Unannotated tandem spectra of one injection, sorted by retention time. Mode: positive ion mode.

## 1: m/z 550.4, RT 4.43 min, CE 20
w (0-10%):
530.4; 185.1; 105.1
m (10-50%):
547.4; 496.3
s (50-100%):
550.4; 548.4; 184.1; 104.1

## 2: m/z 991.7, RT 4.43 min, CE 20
w (0-10%):
991.6; 989.7; 599.4; 497.4; 184.1; 104.1
m (10-50%):
496.3
s (50-100%):
991.7

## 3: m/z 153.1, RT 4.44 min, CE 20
m (10-50%):
136.0; 100.1; 92.1; 86.1; 82.1; 70.1
s (50-100%):
128.1; 109.1

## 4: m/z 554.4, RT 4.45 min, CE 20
w (0-10%):
498.4
m (10-50%):
552.4; 497.4; 184.1; 104.1
s (50-100%):
496.3

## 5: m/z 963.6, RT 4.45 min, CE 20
m (10-50%):
525.4; 524.4; 496.3
s (50-100%):
963.6

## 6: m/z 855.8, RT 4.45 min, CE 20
m (10-50%):
147.1
s (50-100%):
133.1; 103.1; 89.1

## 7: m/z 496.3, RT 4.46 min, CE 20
w (0-10%):
479.3; 478.3; 313.3; 258.1; 186.1; 185.1; 125.0; 105.1; 86.1
s (50-100%):
496.3; 184.1; 104.1

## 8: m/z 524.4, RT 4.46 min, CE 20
w (0-10%):
507.4; 506.4; 504.4; 258.1; 185.1; 105.1; 86.1
m (10-50%):
522.4
s (50-100%):
524.4; 184.1; 104.1

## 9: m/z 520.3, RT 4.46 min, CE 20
w (0-10%):
506.4; 504.4; 502.3; 258.1; 185.1; 105.1; 86.1
m (10-50%):
520.3
s (50-100%):
184.1; 104.1

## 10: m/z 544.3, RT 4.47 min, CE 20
w (0-10%):
542.3; 528.4; 527.3; 526.3; 258.1; 185.1; 125.0; 105.1; 86.1
s (50-100%):
544.3; 184.1; 104.1

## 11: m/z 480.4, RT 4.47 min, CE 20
w (0-10%):
478.3; 464.3; 240.1; 185.1; 181.0; 125.0; 105.1
m (10-50%):
184.1; 86.1
s (50-100%):
480.4; 104.1

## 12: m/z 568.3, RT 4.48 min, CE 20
w (0-10%):
550.3; 185.1
s (50-100%):
568.3; 184.1; 104.1

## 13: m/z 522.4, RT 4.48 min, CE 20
w (0-10%):
506.4; 504.4; 258.1; 185.1; 105.1; 86.1
m (10-50%):
522.4; 520.3
s (50-100%):
184.1; 104.1

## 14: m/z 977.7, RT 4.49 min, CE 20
w (0-10%):
524.4; 522.4; 520.3; 497.4; 482.4; 482.3; 480.4
m (10-50%):
496.3
s (50-100%):
977.7; 975.7

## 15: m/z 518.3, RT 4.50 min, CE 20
w (0-10%):
518.3; 504.4; 502.3; 258.1; 185.1; 105.1; 86.1
s (50-100%):
184.1; 104.1

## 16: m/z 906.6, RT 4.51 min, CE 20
w (0-10%):
498.4; 147.1; 103.1; 89.1
m (10-50%):
497.4
s (50-100%):
496.3

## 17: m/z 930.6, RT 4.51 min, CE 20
w (0-10%):
525.4; 524.4; 523.4; 522.4; 520.4; 498.4; 494.3; 89.1
m (10-50%):
497.4
s (50-100%):
496.3

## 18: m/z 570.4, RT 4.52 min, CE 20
w (0-10%):
550.3; 105.1; 86.1
s (50-100%):
570.4; 568.3; 184.1; 104.1

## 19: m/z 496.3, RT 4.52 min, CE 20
w (0-10%):
494.3; 479.3; 478.3; 313.3; 258.1; 185.1; 125.0; 105.1; 86.1
s (50-100%):
496.3; 184.1; 104.1

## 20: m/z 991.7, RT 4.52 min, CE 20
w (0-10%):
989.7; 599.4; 497.4; 184.1; 104.1
m (10-50%):
496.3
s (50-100%):
991.7

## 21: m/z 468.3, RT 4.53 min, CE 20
w (0-10%):
450.3; 185.1; 86.1
s (50-100%):
468.3; 184.1; 104.1

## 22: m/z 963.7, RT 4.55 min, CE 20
w (0-10%):
525.4; 468.3
m (10-50%):
524.4; 496.3
s (50-100%):
963.6

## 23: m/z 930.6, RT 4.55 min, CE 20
w (0-10%):
525.4; 524.4; 523.4; 522.4; 520.3; 498.4
m (10-50%):
497.4
s (50-100%):
496.3

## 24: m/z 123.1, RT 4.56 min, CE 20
s (50-100%):
123.1; 80.1

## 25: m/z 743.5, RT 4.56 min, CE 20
m (10-50%):
496.3; 191.1; 147.1; 101.1; 101.1; 87.1
s (50-100%):
133.1; 103.1; 89.1

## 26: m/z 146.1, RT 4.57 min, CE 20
s (50-100%):
146.1; 84.1

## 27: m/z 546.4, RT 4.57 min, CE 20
w (0-10%):
528.4; 526.3; 185.1; 105.1; 86.1
s (50-100%):
546.4; 544.3; 184.1; 104.1

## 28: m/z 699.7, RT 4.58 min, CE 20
m (10-50%):
177.1; 147.1; 133.1; 103.1
s (50-100%):
184.1; 89.1

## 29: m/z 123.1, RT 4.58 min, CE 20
s (50-100%):
123.1; 80.1

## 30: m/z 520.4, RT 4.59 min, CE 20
w (0-10%):
506.4; 504.4; 502.3; 258.1; 185.1; 105.1; 86.1
m (10-50%):
520.3
s (50-100%):
184.1; 104.1

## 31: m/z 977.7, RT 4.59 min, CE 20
w (0-10%):
524.4; 482.3; 480.4
m (10-50%):
522.4; 497.4; 496.3
s (50-100%):
977.7; 975.7

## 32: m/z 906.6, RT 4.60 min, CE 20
w (0-10%):
498.4; 133.1
m (10-50%):
497.4
s (50-100%):
496.3

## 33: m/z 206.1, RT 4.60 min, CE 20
s (50-100%):
189.1; 171.1; 125.1

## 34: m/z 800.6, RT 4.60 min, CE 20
m (10-50%):
205.2; 191.1; 103.1; 87.0
s (50-100%):
147.1; 133.1; 89.1

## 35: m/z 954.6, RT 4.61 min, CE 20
w (0-10%):
525.4; 523.4; 521.4; 498.4
m (10-50%):
524.4; 522.4; 520.3; 497.4
s (50-100%):
496.3

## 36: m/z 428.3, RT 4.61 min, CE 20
w (0-10%):
391.2; 311.3; 99.0; 95.1
m (10-50%):
394.3; 314.3; 239.2; 173.0; 155.0; 85.1; 71.1
s (50-100%):
393.2; 313.3

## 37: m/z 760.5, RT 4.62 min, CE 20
m (10-50%):
191.1; 177.1; 147.1; 133.1
s (50-100%):
760.6; 758.6; 184.1; 103.1; 89.1

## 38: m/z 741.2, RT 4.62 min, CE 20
m (10-50%):
496.3; 191.1; 177.1; 147.1; 145.1; 115.1; 103.1; 101.1; 101.1
s (50-100%):
133.1; 89.1

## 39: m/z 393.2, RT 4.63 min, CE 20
s (50-100%):
155.0

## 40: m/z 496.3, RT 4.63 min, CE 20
w (0-10%):
494.3; 479.3; 478.3; 313.3; 258.1; 185.1; 125.0; 105.1; 86.1
s (50-100%):
496.3; 184.1; 104.1

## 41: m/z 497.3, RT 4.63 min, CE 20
w (0-10%):
479.3; 478.3; 313.3; 258.1; 185.1; 125.0; 105.1; 86.1
m (10-50%):
497.4
s (50-100%):
184.1; 104.1

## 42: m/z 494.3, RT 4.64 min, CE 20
w (0-10%):
494.3; 479.3; 478.3; 313.3; 258.1; 185.1; 105.1; 86.1
s (50-100%):
184.1; 104.1

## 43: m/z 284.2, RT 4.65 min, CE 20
m (10-50%):
89.1
s (50-100%):
103.0

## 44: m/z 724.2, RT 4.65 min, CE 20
m (10-50%):
191.1; 177.1; 147.1; 87.1
s (50-100%):
133.1; 103.1; 89.1

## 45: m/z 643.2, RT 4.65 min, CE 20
m (10-50%):
133.1; 89.1
s (50-100%):
643.2

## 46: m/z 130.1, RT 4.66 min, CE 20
s (50-100%):
130.1; 86.1

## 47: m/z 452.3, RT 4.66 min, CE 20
w (0-10%):
420.3; 265.3
m (10-50%):
419.3; 418.2; 340.3; 339.3; 338.3; 264.2; 263.2; 245.2; 173.0; 109.1; 99.0; 95.1; 81.1
s (50-100%):
417.2; 337.3; 155.0

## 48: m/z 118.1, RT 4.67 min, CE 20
s (50-100%):
72.1

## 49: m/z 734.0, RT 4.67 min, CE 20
m (10-50%):
546.4; 191.1; 177.1; 147.1; 145.1; 103.1
s (50-100%):
133.1; 89.1

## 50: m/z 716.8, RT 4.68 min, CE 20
m (10-50%):
235.2; 191.1; 177.1; 147.1; 103.1; 87.1; 87.0
s (50-100%):
133.1; 89.1

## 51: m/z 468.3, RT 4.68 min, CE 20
w (0-10%):
450.3; 285.2; 185.1; 86.1
m (10-50%):
104.1
s (50-100%):
468.3; 184.1

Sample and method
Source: Homo sapiens
Instrument: Bruker Impact II QqTOF
Study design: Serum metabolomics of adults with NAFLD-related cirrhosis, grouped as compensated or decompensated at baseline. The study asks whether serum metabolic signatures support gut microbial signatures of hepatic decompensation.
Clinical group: compensated NAFLD-related cirrhosis
Material: serum
Method: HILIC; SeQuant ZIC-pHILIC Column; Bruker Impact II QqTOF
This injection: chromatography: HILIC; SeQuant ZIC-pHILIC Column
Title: Cirrhosis-related metabolomics study
